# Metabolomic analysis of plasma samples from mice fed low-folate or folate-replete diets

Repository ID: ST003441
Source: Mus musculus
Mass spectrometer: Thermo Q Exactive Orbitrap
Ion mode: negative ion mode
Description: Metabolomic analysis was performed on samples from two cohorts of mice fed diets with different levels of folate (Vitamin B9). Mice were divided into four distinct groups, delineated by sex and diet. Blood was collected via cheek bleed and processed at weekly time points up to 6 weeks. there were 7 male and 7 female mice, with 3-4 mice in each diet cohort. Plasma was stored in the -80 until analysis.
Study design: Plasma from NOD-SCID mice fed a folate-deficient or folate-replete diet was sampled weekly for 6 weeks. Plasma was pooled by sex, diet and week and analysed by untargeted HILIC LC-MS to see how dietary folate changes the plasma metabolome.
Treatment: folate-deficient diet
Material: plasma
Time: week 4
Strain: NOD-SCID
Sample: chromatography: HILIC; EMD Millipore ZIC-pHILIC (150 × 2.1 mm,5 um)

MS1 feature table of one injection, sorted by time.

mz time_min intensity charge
384.973 6.09 3.3e4 -
132.094 6.09 3.2e4 -
166.062 6.11 5.2e4 -
269.126 6.11 3.3e4 -
152.003 6.13 3.5e5 -
130.092 6.13 7.8e4 -
132.092 6.13 6.5e4 -
239.060 6.13 5.8e4 -
130.049 6.13 3.5e4 -
219.171 6.13 3.4e4 -
128.036 6.15 4.1e5 -
136.101 6.15 1.7e5 -
289.056 6.15 1.2e5 -
130.082 6.15 1.0e5 -
203.869 6.15 8.8e4 -
304.053 6.15 7.7e4 -
130.081 6.15 6.0e4 -
282.099 6.15 5.6e4 -
185.869 6.15 4.5e4 -
130.127 6.15 4.2e4 -
335.903 6.15 4.1e4 -
280.904 6.15 4.1e4 -
130.094 6.15 4.0e4 -
114.902 6.15 3.5e4 -
272.973 6.15 3.3e4 -
130.093 6.17 1.1e5 -
130.083 6.17 1.1e5 -
235.040 6.17 8.9e4 -
122.073 6.17 6.8e4 -
231.099 6.17 6.7e4 -
130.932 6.17 5.4e4 -
131.085 6.17 5.3e4 -
184.062 6.17 5.2e4 -
220.937 6.17 4.8e4 -
130.048 6.17 4.2e4 -
406.136 6.17 3.6e4 -
127.052 6.17 3.4e4 -
122.025 6.17 3.4e4 -
169.099 6.19 2.7e5 -
178.073 6.19 1.2e5 -
181.037 6.19 7.2e4 -
257.925 6.19 6.2e4 -
478.163 6.19 4.6e4 -
169.124 6.19 4.5e4 -
177.093 6.19 3.5e4 -
116.072 6.21 3.7e5 -
116.036 6.21 2.1e5 -
169.018 6.21 1.3e5 -
294.180 6.21 9.6e4 -
156.067 6.21 6.1e4 -
74.025 6.21 5.8e4 -
584.359 6.21 4.9e4 -
206.972 6.21 4.6e4 -
130.127 6.21 3.6e4 -
81.046 6.21 3.5e4 -
343.065 6.21 3.3e4 -
194.940 6.21 3.3e4 -
99.045 6.21 3.2e4 -
135.032 6.23 4.1e5 -
173.010 6.23 1.8e5 -
141.092 6.23 4.8e4 -
159.030 6.23 4.1e4 -
116.960 6.23 3.5e4 -
377.143 6.23 3.2e4 -
217.083 6.25 1.1e5 -
230.115 6.25 6.4e4 -
114.020 6.25 3.9e4 -
154.063 6.27 6.4e4 -
320.163 6.29 7.7e4 -
347.147 6.29 4.2e4 -
762.514 6.29 4.1e4 -
328.156 6.29 4.0e4 -
110.073 6.29 3.6e4 -
243.135 6.29 3.4e4 -
449.026 6.31 5.5e4 -
318.998 6.31 4.8e4 -
493.146 6.31 4.7e4 -
226.109 6.31 3.6e4 -
325.092 6.31 3.4e4 -
348.023 6.31 3.4e4 -
126.056 6.31 3.1e4 -
217.053 6.33 1.4e5 -
238.128 6.33 8.6e4 -
264.161 6.33 8.1e4 -
299.069 6.33 5.1e4 -
319.078 6.33 4.6e4 -
834.528 6.33 4.2e4 -
93.019 6.33 3.9e4 -
216.057 6.33 3.7e4 -
700.505 6.33 3.6e4 -
304.771 6.33 3.4e4 -
136.863 6.35 3.7e5 -
224.804 6.35 2.0e5 -
217.836 6.35 1.2e5 -
300.987 6.35 1.1e5 -
128.030 6.35 8.3e4 -
295.771 6.35 8.1e4 -
297.769 6.35 7.0e4 -
225.089 6.35 5.3e4 -
213.114 6.35 5.1e4 -
